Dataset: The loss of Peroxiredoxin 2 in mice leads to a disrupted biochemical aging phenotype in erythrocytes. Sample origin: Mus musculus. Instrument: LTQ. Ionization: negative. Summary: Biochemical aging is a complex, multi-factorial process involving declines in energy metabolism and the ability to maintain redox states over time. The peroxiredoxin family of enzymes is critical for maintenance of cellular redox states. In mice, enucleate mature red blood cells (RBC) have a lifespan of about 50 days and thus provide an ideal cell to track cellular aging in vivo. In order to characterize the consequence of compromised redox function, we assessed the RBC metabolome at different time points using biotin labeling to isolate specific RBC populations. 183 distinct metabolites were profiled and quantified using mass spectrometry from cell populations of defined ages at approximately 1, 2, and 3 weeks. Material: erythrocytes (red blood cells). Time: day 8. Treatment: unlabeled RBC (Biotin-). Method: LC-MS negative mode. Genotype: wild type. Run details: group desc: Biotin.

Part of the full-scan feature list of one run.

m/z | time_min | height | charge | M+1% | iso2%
313.2 | 5.36 | 3.4e4 | - | - | -
483.2 | 5.36 | 2.5e4 | 1 | 28 | 18
314.4 | 5.36 | 2.1e4 | - | - | -
504.7 | 5.36 | 1.9e4 | - | - | -
273.2 | 5.36 | 1.7e4 | - | - | -
227.3 | 5.36 | 1.5e6 | 1 | 15 | 3
352.8 | 5.36 | 5.8e4 | - | - | -
277.2 | 5.37 | 7.7e4 | 1 | 24 | -
301.3 | 5.38 | 9.5e4 | - | - | -
831.5 | 5.38 | 3.7e4 | - | - | -
386.4 | 5.38 | 3.3e4 | - | - | -
325.2 | 5.38 | 1.6e5 | 1 | 21 | -
386.9 | 5.38 | 4.9e4 | 1 | 30 | -
365.4 | 5.38 | 4.6e4 | - | - | -
531.2 | 5.38 | 2.4e4 | 1 | 19 | -
544.2 | 5.39 | 2.8e5 | 1 | 30 | 7
568.2 | 5.39 | 1.1e5 | 1 | 36 | -
832.4 | 5.39 | 6.8e4 | - | - | -
354.9 | 5.39 | 6.7e4 | 1 | 22 | -
124.1 | 5.39 | 4.4e4 | - | - | -
293.3 | 5.39 | 2.7e4 | 1 | 25 | -
106.0 | 5.39 | 2.5e4 | - | - | -
416.4 | 5.39 | 1.7e4 | - | - | -
398.8 | 5.40 | 1.3e5 | 1 | 22 | -
619.3 | 5.40 | 9.7e4 | 1 | 32 | -
397.5 | 5.40 | 1.8e4 | - | - | -
270.5 | 5.41 | 5.3e4 | - | - | -
271.4 | 5.41 | 4.4e4 | - | - | -
366.8 | 5.41 | 3.6e4 | - | - | -
406.7 | 5.42 | 1.7e4 | - | - | -
241.3 | 5.42 | 7.7e5 | 1 | 17 | 2
327.3 | 5.42 | 3.2e5 | 1 | 27 | -
570.3 | 5.42 | 3.3e4 | 1 | 40 | -
343.2 | 5.42 | 2.9e4 | - | - | -
481.3 | 5.43 | 3.5e5 | 1 | 32 | 8
499.3 | 5.43 | 1.7e4 | - | - | -
279.3 | 5.43 | 1.5e6 | 1 | 20 | -
303.3 | 5.43 | 1.0e6 | 1 | 26 | 5
339.3 | 5.43 | 7.0e4 | 1 | 24 | -
582.5 | 5.43 | 3.2e4 | - | - | -
858.0 | 5.43 | 1.9e4 | - | - | -
400.8 | 5.43 | 1.6e4 | - | - | -
415.4 | 5.45 | 2.3e4 | - | - | -
506.5 | 5.45 | 2.8e4 | - | - | -
329.3 | 5.46 | 1.3e5 | 1 | 37 | -
267.3 | 5.46 | 8.1e4 | 1 | 18 | -
832.9 | 5.46 | 7.7e4 | - | - | -
509.3 | 5.46 | 3.6e4 | 1 | 36 | -
289.1 | 5.46 | 3.4e4 | - | - | -
506.0 | 5.46 | 2.5e4 | - | - | -
572.3 | 5.46 | 2.4e4 | 1 | 35 | -
413.8 | 5.46 | 1.6e4 | - | - | -
667.4 | 5.47 | 2.3e4 | 1 | 54 | 18
860.0 | 5.47 | 2.3e4 | - | - | -
286.5 | 5.47 | 9.3e5 | 1 | 15 | 3
584.1 | 5.47 | 6.4e5 | 1 | 28 | 6
489.3 | 5.47 | 3.2e5 | 1 | 29 | 8
285.5 | 5.47 | 2.4e5 | - | - | -
221.3 | 5.47 | 4.2e4 | - | - | -
229.3 | 5.47 | 3.7e4 | 1 | 27 | -
597.9 | 5.48 | 1.4e6 | 1 | 29 | 6
284.5 | 5.48 | 4.3e4 | - | - | -
558.2 | 5.48 | 3.8e4 | - | - | -
522.3 | 5.48 | 3.1e4 | 1 | 45 | -
667.9 | 5.48 | 2.2e4 | 1 | 56 | -
550.4 | 5.48 | 1.6e4 | 1 | 48 | -
305.3 | 5.48 | 1.3e5 | 1 | 25 | -
568.2 | 5.48 | 7.3e4 | 1 | 33 | -
778.3 | 5.48 | 6.1e4 | 1 | 54 | -
560.5 | 5.48 | 2.5e4 | - | - | -
402.3 | 5.48 | 2.3e4 | - | - | -
542.2 | 5.48 | 2.2e4 | 1 | 43 | -
316.5 | 5.48 | 1.8e4 | - | - | -
695.3 | 5.48 | 1.7e4 | - | - | -
681.5 | 5.48 | 1.7e4 | - | - | -
255.3 | 5.49 | 1.0e7 | 1 | 16 | 2
473.4 | 5.49 | 8.2e5 | 1 | 34 | 6
510.9 | 5.49 | 6.3e5 | 1 | 33 | 7
300.9 | 5.49 | 1.1e5 | 1 | 16 | -
778.4 | 5.49 | 7.4e4 | 1 | 44 | -
789.4 | 5.49 | 3.4e4 | - | - | -
728.6 | 5.49 | 2.8e4 | - | - | -
701.0 | 5.49 | 2.4e4 | - | - | -
695.8 | 5.49 | 2.3e4 | 1 | 36 | -
534.7 | 5.50 | 1.0e5 | - | - | -
536.7 | 5.50 | 2.0e4 | - | - | -
402.7 | 5.50 | 2.0e4 | - | - | -
423.1 | 5.50 | 1.6e4 | 1 | 36 | -
232.3 | 5.51 | 1.0e5 | 1 | 23 | 4
439.3 | 5.51 | 3.0e4 | - | - | -
831.0 | 5.51 | 2.8e4 | - | - | -
648.6 | 5.51 | 3.0e4 | - | - | -
243.3 | 5.51 | 1.7e4 | - | - | -
281.3 | 5.52 | 3.8e6 | 1 | 19 | -
831.7 | 5.52 | 1.5e5 | 1 | 77 | -
562.9 | 5.52 | 1.1e5 | - | - | -
326.9 | 5.52 | 6.6e4 | - | - | -
489.0 | 5.52 | 2.0e4 | - | - | -
627.1 | 5.52 | 1.6e4 | - | - | -
727.1 | 5.52 | 1.6e4 | - | - | -
818.1 | 5.53 | 6.5e4 | 1 | 42 | -
106.4 | 5.53 | 6.1e4 | - | - | -
297.4 | 5.53 | 5.1e4 | 1 | 26 | -
359.2 | 5.53 | 4.3e4 | 1 | 33 | 16
884.0 | 5.53 | 2.8e4 | 1 | 67 | -
163.2 | 5.53 | 1.7e4 | - | - | -
331.3 | 5.54 | 4.8e5 | 1 | 23 | 5
269.3 | 5.54 | 3.6e5 | 1 | 23 | -
351.3 | 5.54 | 1.7e5 | 1 | 33 | 9
246.2 | 5.54 | 4.9e4 | 1 | 16 | -
404.4 | 5.54 | 3.1e4 | - | - | -
517.5 | 5.54 | 3.0e4 | - | - | -
299.4 | 5.54 | 2.2e4 | - | - | -
302.5 | 5.55 | 5.3e5 | 1 | 21 | -
301.5 | 5.55 | 1.4e5 | - | - | -
833.3 | 5.55 | 6.9e4 | 1 | 54 | -
300.4 | 5.55 | 2.1e4 | - | - | -
406.5 | 5.55 | 2.0e4 | - | - | -
248.2 | 5.55 | 2.3e5 | 1 | 19 | -
347.4 | 5.55 | 2.8e4 | 1 | 35 | 13
519.6 | 5.55 | 2.2e4 | - | - | -
518.5 | 5.55 | 2.0e4 | - | - | -
459.4 | 5.55 | 1.9e4 | - | - | -
835.0 | 5.56 | 1.9e4 | - | - | -
506.2 | 5.56 | 1.9e4 | - | - | -
832.2 | 5.57 | 1.9e5 | - | - | -
307.3 | 5.57 | 1.9e5 | 1 | 23 | 6
446.4 | 5.57 | 1.5e5 | - | - | -
208.2 | 5.57 | 1.6e4 | - | - | -
205.2 | 5.57 | 7.6e5 | 1 | 16 | 2
524.3 | 5.57 | 6.8e4 | 1 | 32 | 13
339.3 | 5.57 | 6.3e4 | 1 | 27 | -
649.6 | 5.57 | 1.8e4 | - | - | -
520.5 | 5.58 | 1.6e4 | - | - | -
345.3 | 5.59 | 3.1e5 | 1 | 27 | -
500.3 | 5.59 | 2.7e5 | 1 | 29 | 8
314.6 | 5.59 | 2.5e4 | - | - | -
448.5 | 5.59 | 1.9e4 | - | - | -
295.3 | 5.59 | 3.4e4 | 1 | 21 | -
760.6 | 5.59 | 2.9e4 | - | - | -
357.3 | 5.60 | 3.2e4 | - | - | -
476.4 | 5.60 | 2.8e4 | 1 | 38 | -
718.5 | 5.60 | 2.6e4 | 1 | 40 | -
620.6 | 5.60 | 1.7e4 | - | - | -
405.5 | 5.60 | 1.6e4 | - | - | -
311.3 | 5.61 | 4.5e4 | 1 | 31 | -
382.1 | 5.61 | 3.4e4 | - | - | -
394.5 | 5.61 | 1.8e4 | - | - | -
325.3 | 5.61 | 1.7e4 | - | - | -
722.0 | 5.61 | 2.2e4 | - | - | -
650.6 | 5.61 | 1.9e4 | - | - | -
119.1 | 5.61 | 1.7e4 | - | - | -
524.3 | 5.62 | 6.2e4 | - | - | -
106.3 | 5.62 | 5.5e4 | - | - | -
528.4 | 5.62 | 3.6e4 | - | - | -
379.9 | 5.62 | 3.3e4 | - | - | -
664.2 | 5.62 | 3.2e4 | - | - | -
790.5 | 5.62 | 3.2e4 | - | - | -
172.3 | 5.62 | 3.0e4 | - | - | -
379.3 | 5.62 | 3.0e4 | - | - | -
723.4 | 5.62 | 2.7e4 | 1 | 38 | -
722.5 | 5.62 | 2.5e4 | - | - | -
430.8 | 5.62 | 1.7e4 | - | - | -
857.6 | 5.62 | 1.7e4 | - | - | -
318.6 | 5.63 | 2.6e7 | 1 | 19 | 3
317.8 | 5.63 | 8.4e6 | - | - | -
637.4 | 5.63 | 6.5e6 | 1 | 22 | 7
636.5 | 5.63 | 2.8e6 | - | - | -
635.6 | 5.63 | 1.1e6 | - | - | -
364.2 | 5.63 | 3.5e5 | 1 | 25 | 5
764.4 | 5.63 | 2.2e5 | 1 | 45 | 19
363.4 | 5.63 | 2.0e5 | - | - | -
660.0 | 5.63 | 4.8e4 | - | - | -
379.0 | 5.63 | 3.8e4 | - | - | -
402.4 | 5.63 | 3.6e4 | - | - | -
884.3 | 5.63 | 3.2e4 | - | - | -
750.5 | 5.63 | 3.1e4 | - | - | -
859.6 | 5.63 | 2.5e4 | - | - | -
573.3 | 5.63 | 1.8e4 | - | - | -
377.1 | 5.63 | 1.7e4 | - | - | -
338.2 | 5.63 | 1.7e4 | - | - | -
526.3 | 5.63 | 1.6e4 | - | - | -
316.5 | 5.63 | 7.5e5 | - | - | -
500.4 | 5.63 | 1.7e5 | 1 | 21 | -
634.5 | 5.63 | 1.5e5 | - | - | -
431.5 | 5.63 | 2.7e4 | 1 | 26 | -
377.9 | 5.63 | 2.1e4 | - | - | -
824.4 | 5.63 | 1.8e4 | - | - | -
315.6 | 5.64 | 7.0e4 | - | - | -
885.0 | 5.64 | 2.6e4 | - | - | -
469.3 | 5.64 | 2.4e4 | - | - | -
532.1 | 5.64 | 2.2e4 | - | - | -
860.1 | 5.64 | 1.7e4 | - | - | -
821.4 | 5.64 | 1.7e4 | 1 | 76 | -
620.4 | 5.65 | 2.1e4 | - | - | -
772.5 | 5.65 | 1.6e4 | - | - | -
602.2 | 5.65 | 1.8e5 | 1 | 30 | 8
601.5 | 5.65 | 6.1e4 | - | - | -
818.1 | 5.65 | 3.4e4 | - | - | -
476.3 | 5.65 | 2.5e4 | - | - | -
